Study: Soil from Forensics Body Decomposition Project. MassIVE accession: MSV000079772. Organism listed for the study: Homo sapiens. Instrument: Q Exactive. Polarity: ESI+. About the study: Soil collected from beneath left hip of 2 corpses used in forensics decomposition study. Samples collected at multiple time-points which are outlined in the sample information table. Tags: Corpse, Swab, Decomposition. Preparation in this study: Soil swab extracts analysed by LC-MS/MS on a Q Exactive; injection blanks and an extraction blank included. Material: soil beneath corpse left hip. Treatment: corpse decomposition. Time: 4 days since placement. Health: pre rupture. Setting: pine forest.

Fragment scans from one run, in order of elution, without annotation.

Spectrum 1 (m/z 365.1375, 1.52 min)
90.978 ... 79; 104.260 ... 45; 125.620 ... 45; 221.600 ... 49
321.127 ... 335; 365.138 ... 999

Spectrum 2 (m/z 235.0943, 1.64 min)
84.961 ... 81; 99.988 ... 98; 117.999 ... 114; 177.055 ... 155
183.912 ... 183; 201.926 ... 217; 203.938 ... 175; 206.982 ... 71
207.056 ... 66; 213.922 ... 999; 219.937 ... 78; 231.937 ... 120
235.094 ... 374

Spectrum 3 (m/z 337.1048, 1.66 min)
79.035 ... 192; 99.082 ... 230; 99.992 ... 198; 235.733 ... 237
291.315 ... 249; 296.155 ... 999; 314.881 ... 419; 315.889 ... 332

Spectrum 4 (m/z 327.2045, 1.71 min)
83.051 ... 50; 89.060 ... 999; 98.985 ... 83; 113.842 ... 43
116.072 ... 60; 126.925 ... 49; 133.086 ... 522; 177.114 ... 86
281.901 ... 68; 309.171 ... 59; 310.137 ... 52; 318.902 ... 59

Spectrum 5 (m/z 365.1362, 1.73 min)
90.978 ... 93; 140.070 ... 114; 206.932 ... 104; 347.173 ... 67
365.134 ... 999

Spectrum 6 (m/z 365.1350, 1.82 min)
90.978 ... 999; 140.069 ... 658; 151.042 ... 327; 265.796 ... 319
305.881 ... 301; 333.733 ... 336

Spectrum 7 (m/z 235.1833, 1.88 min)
84.961 ... 52; 86.097 ... 999; 87.101 ... 60; 99.987 ... 70
117.998 ... 68; 177.055 ... 75; 183.912 ... 80; 201.922 ... 116
203.941 ... 54; 207.057 ... 53; 213.922 ... 413; 219.937 ... 50
231.933 ... 80; 235.183 ... 250

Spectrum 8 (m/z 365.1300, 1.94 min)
90.978 ... 521; 140.070 ... 999; 231.082 ... 284; 277.317 ... 246
349.164 ... 266

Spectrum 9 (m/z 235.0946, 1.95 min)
84.961 ... 47; 86.097 ... 700; 99.988 ... 201; 117.999 ... 173
175.076 ... 41; 177.055 ... 172; 177.093 ... 96; 179.109 ... 54
183.912 ... 249; 201.923 ... 193; 203.941 ... 157; 206.981 ... 50
207.057 ... 48; 212.967 ... 83; 213.922 ... 999; 219.936 ... 49
231.936 ... 142; 235.094 ... 605

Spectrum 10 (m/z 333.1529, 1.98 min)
109.103 ... 18; 149.062 ... 101; 165.165 ... 17; 333.152 ... 999

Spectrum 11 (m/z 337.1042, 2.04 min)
135.998 ... 740; 145.993 ... 582; 296.155 ... 999; 314.881 ... 980
315.888 ... 831

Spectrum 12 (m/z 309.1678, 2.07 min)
81.100 ... 25; 137.061 ... 32; 147.082 ... 32; 175.078 ... 141
194.835 ... 33; 247.135 ... 36; 286.935 ... 51; 291.128 ... 54
291.162 ... 210; 309.172 ... 999

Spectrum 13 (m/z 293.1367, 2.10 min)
84.961 ... 67; 90.978 ... 36; 93.071 ... 40; 105.071 ... 29
131.087 ... 33; 135.083 ... 32; 153.056 ... 30; 172.089 ... 33
179.070 ... 31; 200.921 ... 45; 203.109 ... 44; 221.120 ... 57
228.916 ... 100; 249.111 ... 38; 275.096 ... 38; 277.109 ... 54
277.144 ... 40; 293.141 ... 999

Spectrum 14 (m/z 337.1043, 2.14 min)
111.144 ... 423; 125.918 ... 494; 134.902 ... 576; 140.068 ... 467
149.072 ... 816; 149.910 ... 496; 165.964 ... 465; 213.094 ... 544
296.155 ... 999; 315.889 ... 824

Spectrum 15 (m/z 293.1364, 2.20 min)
84.961 ... 42; 90.978 ... 42; 107.087 ... 39; 119.087 ... 32
149.061 ... 30; 152.839 ... 25; 221.119 ... 32; 228.916 ... 58
237.114 ... 30; 251.126 ... 34; 253.885 ... 30; 254.143 ... 44
275.130 ... 37; 293.141 ... 999

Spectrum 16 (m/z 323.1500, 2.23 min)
120.934 ... 18; 193.103 ... 27; 219.083 ... 18; 220.091 ... 32
221.099 ... 70; 224.942 ... 37; 250.942 ... 22; 259.095 ... 18
263.895 ... 20; 265.060 ... 23; 265.090 ... 116; 267.125 ... 75
280.170 ... 17; 305.107 ... 17; 305.141 ... 82; 307.124 ... 22
307.156 ... 94; 323.147 ... 999

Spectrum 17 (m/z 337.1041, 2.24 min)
99.045 ... 756; 143.087 ... 780; 149.073 ... 999; 210.243 ... 618
254.146 ... 628; 296.154 ... 878; 331.776 ... 788

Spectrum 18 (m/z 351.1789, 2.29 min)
75.104 ... 23; 90.978 ... 85; 106.095 ... 26; 139.073 ... 205
148.088 ... 28; 149.061 ... 29; 151.077 ... 26; 206.161 ... 30
220.076 ... 26; 230.139 ... 179; 232.931 ... 26; 282.917 ... 26
293.140 ... 40; 333.174 ... 99; 335.187 ... 34; 351.177 ... 999

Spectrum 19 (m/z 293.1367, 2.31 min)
84.961 ... 39; 89.079 ... 27; 89.963 ... 25; 90.978 ... 45
130.150 ... 29; 161.099 ... 28; 171.118 ... 31; 191.106 ... 29
215.108 ... 34; 221.118 ... 46; 228.917 ... 118; 231.056 ... 30
235.097 ... 38; 237.113 ... 51; 246.928 ... 33; 250.942 ... 35
277.145 ... 33; 293.140 ... 999

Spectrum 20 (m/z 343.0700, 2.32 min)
86.098 ... 205; 89.061 ... 53; 105.035 ... 134; 133.087 ... 27
137.061 ... 36; 163.078 ... 122; 185.167 ... 113; 213.162 ... 40
232.931 ... 41; 343.069 ... 999

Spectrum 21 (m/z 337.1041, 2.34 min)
149.072 ... 999; 167.069 ... 312; 193.069 ... 286; 269.142 ... 401
282.754 ... 317; 296.153 ... 709; 315.891 ... 527; 319.121 ... 332

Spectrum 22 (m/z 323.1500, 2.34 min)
159.081 ... 20; 178.079 ... 26; 206.931 ... 23; 219.105 ... 19
220.091 ... 22; 221.097 ... 180; 222.101 ... 19; 251.128 ... 25
265.060 ... 34; 265.090 ... 173; 305.139 ... 42; 307.157 ... 79
323.147 ... 999

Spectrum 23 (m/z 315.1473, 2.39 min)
105.035 ... 68; 129.056 ... 57; 133.065 ... 999; 134.068 ... 127
149.060 ... 347; 150.065 ... 48

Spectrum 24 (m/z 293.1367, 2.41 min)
81.071 ... 23; 84.961 ... 36; 90.977 ... 20; 95.087 ... 29
97.067 ... 25; 123.082 ... 25; 150.007 ... 22; 162.113 ... 23
221.119 ... 50; 228.916 ... 50; 237.114 ... 44; 246.928 ... 34
251.128 ... 28; 266.908 ... 25; 277.144 ... 29; 293.141 ... 999

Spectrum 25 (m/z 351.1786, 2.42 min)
83.050 ... 20; 90.978 ... 41; 124.088 ... 20; 135.082 ... 22
139.075 ... 47; 148.088 ... 24; 230.140 ... 182; 251.128 ... 29
333.172 ... 35; 351.184 ... 999

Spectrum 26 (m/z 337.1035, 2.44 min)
83.087 ... 134; 84.961 ... 117; 127.041 ... 101; 149.071 ... 999
171.041 ... 118; 176.073 ... 128; 267.053 ... 122; 296.152 ... 274
315.889 ... 185

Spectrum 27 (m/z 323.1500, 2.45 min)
105.035 ... 24; 132.104 ... 135; 135.082 ... 29; 167.109 ... 24
193.087 ... 31; 193.104 ... 25; 221.098 ... 37; 224.942 ... 37
237.094 ... 97; 258.893 ... 25; 265.089 ... 87; 305.141 ... 135
307.123 ... 22; 307.155 ... 35; 323.151 ... 999

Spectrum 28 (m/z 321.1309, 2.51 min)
132.103 ... 999; 150.924 ... 183; 200.920 ... 259; 233.084 ... 213
247.135 ... 168; 262.074 ... 210

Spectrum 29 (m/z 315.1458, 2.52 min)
129.055 ... 53; 133.065 ... 999; 134.068 ... 122; 149.062 ... 192

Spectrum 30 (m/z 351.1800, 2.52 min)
86.098 ... 20; 90.978 ... 44; 120.082 ... 27; 148.088 ... 23
209.948 ... 23; 230.144 ... 157; 251.131 ... 28; 293.139 ... 43
295.155 ... 26; 333.173 ... 34; 351.177 ... 999

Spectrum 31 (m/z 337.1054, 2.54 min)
89.061 ... 178; 95.050 ... 41; 148.088 ... 56; 149.071 ... 999
252.002 ... 42; 278.148 ... 41; 279.105 ... 55; 296.153 ... 85
315.890 ... 90; 319.121 ... 44

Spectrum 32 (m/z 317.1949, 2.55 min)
89.061 ... 31; 97.940 ... 18; 99.923 ... 18; 106.067 ... 41
107.087 ... 19; 108.933 ... 17; 109.066 ... 29; 109.102 ... 19
137.061 ... 31; 151.040 ... 24; 174.137 ... 19; 190.876 ... 19
227.106 ... 25; 267.887 ... 30; 285.897 ... 32; 294.871 ... 25
312.881 ... 23; 317.193 ... 999

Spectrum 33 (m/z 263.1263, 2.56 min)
84.961 ... 43; 107.087 ... 23; 123.081 ... 22; 131.086 ... 25
143.088 ... 23; 159.084 ... 24; 187.077 ... 30; 201.131 ... 28
205.087 ... 31; 217.126 ... 21; 219.047 ... 21; 219.138 ... 22
221.166 ... 22; 223.133 ... 41; 240.913 ... 32; 245.118 ... 27
247.134 ... 69; 263.125 ... 999

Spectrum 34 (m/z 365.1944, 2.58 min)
90.978 ... 42; 140.069 ... 30; 202.134 ... 26; 319.397 ... 27
347.149 ... 40; 347.187 ... 47; 365.194 ... 999

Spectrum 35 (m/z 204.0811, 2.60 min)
84.961 ... 11; 105.071 ... 6; 107.061 ... 8; 112.114 ... 11
113.964 ... 23; 116.968 ... 15; 129.140 ... 17; 131.975 ... 6
139.982 ... 122; 140.984 ... 12; 141.978 ... 36; 145.066 ... 6
147.082 ... 6; 148.089 ... 11; 149.025 ... 13; 159.118 ... 6
163.001 ... 13; 204.081 ... 999

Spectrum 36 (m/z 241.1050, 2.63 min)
95.087 ... 44; 105.034 ... 866; 115.077 ... 54; 127.038 ... 57
194.943 ... 220; 217.959 ... 197; 241.104 ... 999

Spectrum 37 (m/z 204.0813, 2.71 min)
84.961 ... 29; 112.114 ... 27; 113.964 ... 45; 116.968 ... 31
129.140 ... 31; 131.975 ... 22; 139.982 ... 283; 140.984 ... 37
141.978 ... 59; 147.082 ... 13; 148.088 ... 22; 149.025 ... 28
159.119 ... 23; 164.995 ... 12; 204.081 ... 999

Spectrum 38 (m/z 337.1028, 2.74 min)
80.949 ... 84; 95.087 ... 99; 119.087 ... 119; 149.071 ... 999
177.057 ... 84; 190.010 ... 88; 296.153 ... 312; 319.119 ... 91

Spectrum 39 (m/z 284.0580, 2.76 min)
156.140 ... 57; 187.005 ... 70; 198.160 ... 65; 215.187 ... 62
225.024 ... 60; 243.031 ... 91; 245.069 ... 103; 261.016 ... 56
261.042 ... 999; 262.044 ... 138; 263.080 ... 77; 279.057 ... 45

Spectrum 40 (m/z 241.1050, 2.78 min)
105.034 ... 780; 168.060 ... 255; 186.071 ... 69; 194.944 ... 172
217.960 ... 131; 241.104 ... 999

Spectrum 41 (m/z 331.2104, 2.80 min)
149.060 ... 77; 287.167 ... 5; 308.904 ... 6; 331.209 ... 999

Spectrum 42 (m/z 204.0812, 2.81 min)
107.062 ... 12; 112.114 ... 28; 113.964 ... 56; 116.968 ... 28
117.071 ... 23; 129.140 ... 27; 131.976 ... 37; 139.982 ... 267
140.984 ... 35; 141.978 ... 58; 145.065 ... 98; 147.083 ... 25
148.089 ... 32; 149.025 ... 27; 163.001 ... 35; 178.120 ... 62
187.078 ... 33; 204.081 ... 999

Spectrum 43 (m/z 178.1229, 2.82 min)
88.023 ... 22; 91.056 ... 114; 97.993 ... 18; 107.087 ... 25
119.051 ... 424; 120.054 ... 48; 121.067 ... 26; 133.103 ... 19
135.082 ... 20; 147.046 ... 64; 155.977 ... 45; 161.062 ... 22
172.955 ... 30; 174.988 ... 84; 175.028 ... 30; 178.126 ... 999

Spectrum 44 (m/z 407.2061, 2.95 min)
140.070 ... 114; 176.072 ... 34; 230.179 ... 25; 251.128 ... 32
373.204 ... 30; 389.199 ... 41; 391.215 ... 40; 407.204 ... 999

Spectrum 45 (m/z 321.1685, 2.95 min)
95.050 ... 38; 95.086 ... 34; 121.103 ... 33; 135.081 ... 52
147.082 ... 31; 147.119 ... 36; 169.104 ... 33; 208.982 ... 28
228.915 ... 33; 243.106 ... 43; 321.173 ... 999

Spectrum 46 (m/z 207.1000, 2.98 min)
83.062 ... 43; 84.960 ... 999; 102.971 ... 173; 120.981 ... 77
124.087 ... 80; 125.988 ... 155; 143.997 ... 383; 148.089 ... 118
149.060 ... 315; 149.072 ... 57; 149.098 ... 42; 150.068 ... 51
165.113 ... 263; 166.100 ... 82; 174.985 ... 56; 184.969 ... 199
203.938 ... 102; 207.103 ... 109

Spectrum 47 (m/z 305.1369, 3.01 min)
84.961 ... 31; 90.978 ... 55; 94.128 ... 25; 95.086 ... 27
107.086 ... 40; 109.066 ... 39; 109.102 ... 28; 145.103 ... 36
217.085 ... 24; 240.212 ... 31; 259.172 ... 32; 261.067 ... 29
261.151 ... 37; 263.906 ... 35; 289.146 ... 28; 305.141 ... 999

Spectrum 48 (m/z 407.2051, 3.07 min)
80.949 ... 58; 90.978 ... 33; 97.066 ... 32; 111.954 ... 36
140.070 ... 126; 167.976 ... 30; 176.073 ... 31; 193.120 ... 40
389.200 ... 42; 407.203 ... 999

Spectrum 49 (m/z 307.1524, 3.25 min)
81.071 ... 52; 85.066 ... 47; 93.071 ... 46; 101.061 ... 64
107.087 ... 70; 119.086 ... 49; 121.103 ... 51; 123.082 ... 59
124.088 ... 62; 131.087 ... 50; 133.102 ... 51; 159.119 ... 47
215.146 ... 61; 245.073 ... 65; 261.064 ... 45; 291.073 ... 59
291.163 ... 48; 307.156 ... 999

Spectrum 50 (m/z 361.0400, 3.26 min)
105.071 ... 16; 149.025 ... 29; 163.077 ... 26; 197.117 ... 19
232.931 ... 41; 268.079 ... 19; 315.160 ... 22; 317.176 ... 21
338.858 ... 22; 338.915 ... 35; 343.194 ... 26; 361.035 ... 999

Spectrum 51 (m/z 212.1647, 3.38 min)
81.071 ... 381; 83.086 ... 438; 88.076 ... 386; 93.070 ... 326
95.086 ... 300; 107.086 ... 399; 109.101 ... 248; 111.081 ... 226
121.101 ... 407; 135.118 ... 214; 137.098 ... 307; 149.133 ... 717
149.940 ... 350; 166.159 ... 724; 167.143 ... 235; 177.127 ... 242
195.138 ... 340; 212.168 ... 999

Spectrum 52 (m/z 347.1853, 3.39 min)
80.949 ... 65; 107.087 ... 119; 109.102 ... 62; 137.061 ... 114
161.062 ... 112; 201.091 ... 850; 202.098 ... 171; 213.093 ... 54
227.110 ... 62; 261.150 ... 62; 265.161 ... 57; 283.170 ... 227
285.189 ... 131; 301.184 ... 193; 329.174 ... 595; 330.183 ... 138
331.195 ... 149; 347.183 ... 999

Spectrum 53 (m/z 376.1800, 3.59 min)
131.049 ... 79; 137.060 ... 999; 138.063 ... 98; 163.075 ... 109
263.111 ... 50; 291.106 ... 128; 305.122 ... 41; 323.128 ... 95
341.138 ... 251; 342.142 ... 62; 357.209 ... 41; 359.149 ... 84

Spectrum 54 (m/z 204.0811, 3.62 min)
84.961 ... 17; 87.045 ... 299; 107.061 ... 29; 113.964 ... 50
116.968 ... 19; 131.974 ... 30; 139.982 ... 133; 141.980 ... 29
147.082 ... 15; 148.089 ... 24; 149.025 ... 16; 163.001 ... 18
177.072 ... 12; 204.081 ... 999

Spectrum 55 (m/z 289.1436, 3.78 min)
90.977 ... 157; 124.089 ... 77; 161.060 ... 999; 162.065 ... 111
166.097 ... 104; 173.062 ... 118; 187.078 ... 108; 220.938 ... 41
243.142 ... 111; 289.144 ... 454

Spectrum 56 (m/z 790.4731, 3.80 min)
86.098 ... 899; 120.081 ... 480; 157.133 ... 526; 162.078 ... 202
185.131 ... 999; 227.179 ... 142; 253.195 ... 309; 256.165 ... 265
261.164 ... 172; 298.212 ... 645; 309.150 ... 312; 332.203 ... 195
341.259 ... 138; 369.250 ... 425; 454.345 ... 131; 482.342 ... 187
629.415 ... 149; 790.478 ... 330

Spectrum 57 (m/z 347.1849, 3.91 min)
109.103 ... 42; 201.091 ... 343; 202.094 ... 86; 227.110 ... 45
241.162 ... 45; 283.169 ... 81; 285.185 ... 81; 301.180 ... 99
329.139 ... 57; 329.174 ... 999; 330.178 ... 287; 331.189 ... 85
347.190 ... 538

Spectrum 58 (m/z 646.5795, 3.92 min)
86.098 ... 964; 140.070 ... 999; 181.849 ... 188; 185.131 ... 768
219.120 ... 168; 298.216 ... 287; 369.254 ... 271; 603.358 ... 720
630.374 ... 260

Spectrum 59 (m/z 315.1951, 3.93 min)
95.086 ... 135; 107.086 ... 137; 121.101 ... 223; 131.085 ... 372
145.101 ... 144; 147.117 ... 139; 149.060 ... 395; 157.101 ... 144
171.117 ... 284; 195.117 ... 182; 211.148 ... 249; 251.179 ... 313
253.195 ... 321; 269.189 ... 550; 271.209 ... 132; 297.185 ... 999
298.188 ... 284; 299.200 ... 560

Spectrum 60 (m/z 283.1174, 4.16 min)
99.082 ... 43; 119.049 ... 999; 120.053 ... 103; 186.221 ... 59
283.121 ... 56
